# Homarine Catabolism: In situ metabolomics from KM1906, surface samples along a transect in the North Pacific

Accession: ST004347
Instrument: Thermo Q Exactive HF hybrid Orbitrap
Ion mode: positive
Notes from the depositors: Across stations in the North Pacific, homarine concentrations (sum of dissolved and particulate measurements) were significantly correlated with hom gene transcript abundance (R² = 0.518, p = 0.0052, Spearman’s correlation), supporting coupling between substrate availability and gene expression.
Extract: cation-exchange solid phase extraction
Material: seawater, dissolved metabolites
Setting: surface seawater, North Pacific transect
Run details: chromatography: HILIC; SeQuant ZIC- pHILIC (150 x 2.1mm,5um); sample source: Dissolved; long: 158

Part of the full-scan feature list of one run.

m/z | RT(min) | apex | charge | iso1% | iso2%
362.847 | 18.01 | 9.4e4 | - | - | -
590.715 | 18.01 | 3.4e4 | - | - | -
303.903 | 18.01 | 3.1e4 | - | - | -
562.809 | 18.03 | 2.5e4 | - | - | -
403.874 | 18.03 | 1.8e4 | - | - | -
500.804 | 18.04 | 2.9e4 | - | - | -
113.060 | 18.04 | 2.1e4 | - | - | -
425.856 | 18.04 | 2.0e4 | - | - | -
215.164 | 18.04 | 1.8e4 | - | - | -
329.928 | 18.04 | 1.7e4 | - | - | -
328.834 | 18.06 | 1.2e5 | - | - | -
363.844 | 18.06 | 3.8e4 | - | - | -
384.829 | 18.06 | 3.7e4 | - | - | -
480.818 | 18.06 | 3.2e4 | - | - | -
662.768 | 18.06 | 2.3e4 | - | - | -
640.786 | 18.06 | 1.8e4 | - | - | -
120.024 | 18.06 | 1.8e4 | - | - | -
141.091 | 18.06 | 1.8e4 | - | - | -
522.817 | 18.06 | 1.7e4 | - | - | -
369.861 | 18.07 | 3.1e4 | - | - | -
584.791 | 18.07 | 2.3e4 | - | - | -
412.816 | 18.07 | 2.2e4 | - | - | -
447.826 | 18.07 | 2.1e4 | - | - | -
124.041 | 18.11 | 3.4e4 | - | - | -
143.011 | 18.11 | 1.8e4 | - | - | -
84.058 | 18.11 | 1.7e4 | - | - | -
155.107 | 18.12 | 2.2e4 | - | - | -
227.482 | 18.12 | 2.1e4 | - | - | -
127.087 | 18.12 | 1.8e4 | - | - | -
82.014 | 18.12 | 1.7e4 | - | - | -
469.938 | 18.14 | 2.5e4 | - | - | -
147.113 | 18.14 | 2.0e4 | - | - | -
398.913 | 18.14 | 1.8e4 | - | - | -
210.196 | 18.17 | 2.0e4 | - | - | -
210.930 | 18.17 | 1.7e4 | - | - | -
93.045 | 18.17 | 1.7e4 | - | - | -
396.916 | 18.18 | 9.9e4 | - | - | -
391.961 | 18.18 | 6.8e4 | - | - | -
492.324 | 18.20 | 2.2e4 | - | - | -
294.972 | 18.20 | 2.1e4 | - | - | -
179.010 | 18.20 | 1.7e4 | - | - | -
211.097 | 18.22 | 1.9e4 | - | - | -
440.906 | 18.25 | 1.9e4 | - | - | -
390.964 | 18.26 | 1.9e4 | - | - | -
457.879 | 18.32 | 2.3e4 | - | - | -
265.177 | 18.32 | 1.8e4 | - | - | -
183.102 | 18.32 | 1.7e4 | - | - | -
339.903 | 18.34 | 2.2e4 | - | - | -
300.928 | 18.34 | 1.7e4 | - | - | -
420.832 | 18.36 | 2.5e4 | - | - | -
408.800 | 18.37 | 4.9e4 | - | - | -
387.912 | 18.37 | 3.5e4 | - | - | -
462.855 | 18.37 | 2.9e4 | - | - | -
165.068 | 18.37 | 2.1e4 | - | - | -
464.796 | 18.37 | 2.1e4 | - | - | -
70.041 | 18.39 | 3.8e4 | - | - | -
416.873 | 18.39 | 3.3e4 | - | - | -
442.814 | 18.39 | 3.1e4 | - | - | -
86.097 | 18.39 | 2.7e4 | - | - | -
84.081 | 18.39 | 2.3e4 | - | - | -
409.894 | 18.39 | 2.2e4 | - | - | -
227.475 | 18.39 | 2.0e4 | - | - | -
215.164 | 18.39 | 1.8e4 | - | - | -
421.828 | 18.39 | 1.7e4 | - | - | -
95.061 | 18.40 | 1.1e5 | - | - | -
96.045 | 18.40 | 6.9e4 | - | - | -
96.056 | 18.40 | 6.7e4 | - | - | -
85.051 | 18.40 | 5.3e4 | - | - | -
120.056 | 18.40 | 5.2e4 | - | - | -
69.045 | 18.40 | 4.4e4 | - | - | -
123.055 | 18.40 | 4.3e4 | - | - | -
430.782 | 18.40 | 3.3e4 | - | - | -
399.846 | 18.40 | 2.9e4 | - | - | -
97.051 | 18.40 | 2.3e4 | - | - | -
484.836 | 18.40 | 2.2e4 | - | - | -
415.877 | 18.40 | 1.8e4 | - | - | -
135.067 | 18.42 | 1.8e4 | - | - | -
102.092 | 18.43 | 1.2e5 | - | - | -
213.077 | 18.43 | 1.9e4 | - | - | -
227.470 | 18.45 | 2.0e4 | - | - | -
151.097 | 18.45 | 1.8e4 | - | - | -
440.874 | 18.45 | 1.7e4 | - | - | -
73.040 | 18.48 | 2.4e4 | - | - | -
153.077 | 18.49 | 1.9e4 | - | - | -
94.046 | 18.49 | 1.7e4 | - | - | -
166.050 | 18.49 | 1.7e4 | - | - | -
175.119 | 18.51 | 6.9e4 | - | - | -
171.959 | 18.51 | 2.1e4 | - | - | -
108.081 | 18.51 | 2.1e4 | - | - | -
240.142 | 18.51 | 1.9e4 | - | - | -
179.064 | 18.51 | 1.7e4 | - | - | -
482.837 | 18.51 | 1.7e4 | - | - | -
112.087 | 18.53 | 1.8e4 | - | - | -
251.985 | 18.53 | 1.7e4 | - | - | -
77.039 | 18.54 | 4.8e4 | - | - | -
236.898 | 18.54 | 1.9e4 | - | - | -
136.950 | 18.56 | 6.4e4 | - | - | -
340.268 | 18.56 | 2.0e4 | - | - | -
107.967 | 18.56 | 2.0e4 | - | - | -
230.175 | 18.56 | 2.0e4 | - | - | -
334.090 | 18.59 | 2.5e4 | - | - | -
234.116 | 18.59 | 1.8e4 | - | - | -
335.978 | 18.60 | 2.5e4 | - | - | -
227.474 | 18.60 | 1.9e4 | - | - | -
229.199 | 18.60 | 1.7e4 | - | - | -
139.988 | 18.62 | 3.5e4 | - | - | -
101.079 | 18.62 | 2.3e4 | - | - | -
140.082 | 18.62 | 2.1e4 | - | - | -
72.045 | 18.62 | 1.8e4 | - | - | -
198.185 | 18.63 | 2.2e4 | - | - | -
230.140 | 18.63 | 2.1e4 | - | - | -
362.928 | 18.63 | 1.8e4 | - | - | -
98.060 | 18.70 | 1.9e4 | - | - | -
249.185 | 18.71 | 1.8e4 | - | - | -
113.060 | 18.71 | 1.8e4 | - | - | -
124.042 | 18.73 | 2.3e4 | - | - | -
136.950 | 18.74 | 6.9e4 | - | - | -
321.914 | 18.74 | 2.4e4 | - | - | -
300.977 | 18.74 | 2.1e4 | - | - | -
143.107 | 18.74 | 2.1e4 | - | - | -
75.094 | 18.74 | 1.9e4 | - | - | -
274.944 | 18.74 | 1.8e4 | - | - | -
333.056 | 18.76 | 2.4e4 | - | - | -
379.901 | 18.76 | 1.8e4 | - | - | -
77.039 | 18.77 | 5.5e4 | - | - | -
298.902 | 18.77 | 2.2e4 | - | - | -
188.128 | 18.77 | 1.9e4 | - | - | -
171.102 | 18.77 | 1.7e4 | - | - | -
440.906 | 18.79 | 2.0e4 | - | - | -
266.915 | 18.79 | 1.7e4 | - | - | -
176.962 | 18.80 | 1.9e4 | - | - | -
275.928 | 18.82 | 3.1e4 | - | - | -
193.002 | 18.84 | 2.3e4 | - | - | -
103.087 | 18.84 | 2.0e4 | - | - | -
313.983 | 18.87 | 2.4e4 | - | - | -
209.154 | 18.87 | 1.9e4 | - | - | -
184.889 | 18.87 | 1.8e4 | - | - | -
161.999 | 18.87 | 1.7e4 | - | - | -
233.967 | 18.88 | 1.8e4 | - | - | -
322.910 | 18.90 | 6.9e4 | - | - | -
178.986 | 18.90 | 3.2e4 | - | - | -
214.984 | 18.90 | 2.2e4 | - | - | -
411.056 | 18.90 | 2.1e4 | - | - | -
227.467 | 18.90 | 2.0e4 | - | - | -
73.077 | 18.90 | 1.9e4 | - | - | -
183.975 | 18.90 | 1.9e4 | - | - | -
207.018 | 18.91 | 2.2e4 | - | - | -
212.165 | 18.91 | 1.7e4 | - | - | -
122.006 | 18.93 | 8.4e4 | - | - | -
75.094 | 18.94 | 1.7e4 | - | - | -
186.952 | 18.96 | 3.9e4 | - | - | -
151.097 | 18.96 | 2.2e4 | - | - | -
172.116 | 18.96 | 1.9e4 | - | - | -
216.159 | 18.96 | 1.7e4 | - | - | -
91.030 | 18.98 | 1.7e4 | - | - | -
211.097 | 18.99 | 1.8e4 | - | - | -
136.950 | 19.01 | 7.0e4 | - | - | -
234.077 | 19.01 | 6.8e4 | - | - | -
143.107 | 19.04 | 2.0e4 | - | - | -
227.463 | 19.04 | 2.0e4 | - | - | -
318.939 | 19.05 | 3.1e4 | - | - | -
397.915 | 19.05 | 2.8e4 | - | - | -
294.972 | 19.05 | 2.3e4 | - | - | -
506.852 | 19.05 | 1.8e4 | - | - | -
95.019 | 19.07 | 2.2e4 | - | - | -
97.065 | 19.07 | 2.0e4 | - | - | -
101.035 | 19.07 | 1.7e4 | - | - | -
195.122 | 19.08 | 1.8e4 | - | - | -
473.897 | 19.08 | 1.7e4 | - | - | -
188.948 | 19.10 | 2.1e4 | - | - | -
395.920 | 19.12 | 3.1e4 | - | - | -
419.894 | 19.15 | 2.0e4 | - | - | -
374.856 | 19.18 | 1.7e4 | - | - | -
140.959 | 19.19 | 5.2e4 | - | - | -
69.045 | 19.19 | 1.9e4 | - | - | -
195.974 | 19.19 | 1.9e4 | - | - | -
170.154 | 19.21 | 1.8e4 | - | - | -
208.934 | 19.22 | 3.7e4 | - | - | -
212.165 | 19.22 | 1.8e4 | - | - | -
404.858 | 19.22 | 1.7e4 | - | - | -
77.039 | 19.24 | 4.7e4 | - | - | -
456.883 | 19.24 | 2.3e4 | - | - | -
314.886 | 19.24 | 2.1e4 | - | - | -
255.116 | 19.24 | 2.0e4 | - | - | -
475.892 | 19.24 | 1.7e4 | - | - | -
166.050 | 19.26 | 2.3e4 | - | - | -
258.916 | 19.26 | 2.2e4 | - | - | -
238.898 | 19.26 | 1.8e4 | - | - | -
180.982 | 19.26 | 1.8e4 | - | - | -
73.040 | 19.26 | 1.7e4 | - | - | -
200.968 | 19.27 | 2.8e4 | - | - | -
457.879 | 19.30 | 3.1e4 | - | - | -
482.837 | 19.32 | 2.2e4 | - | - | -
479.862 | 19.33 | 2.6e4 | - | - | -
164.971 | 19.33 | 2.1e4 | - | - | -
82.014 | 19.33 | 1.7e4 | - | - | -
478.865 | 19.35 | 4.1e4 | - | - | -
344.892 | 19.35 | 3.1e4 | - | - | -
197.009 | 19.35 | 2.4e4 | - | - | -
210.930 | 19.35 | 2.1e4 | - | - | -
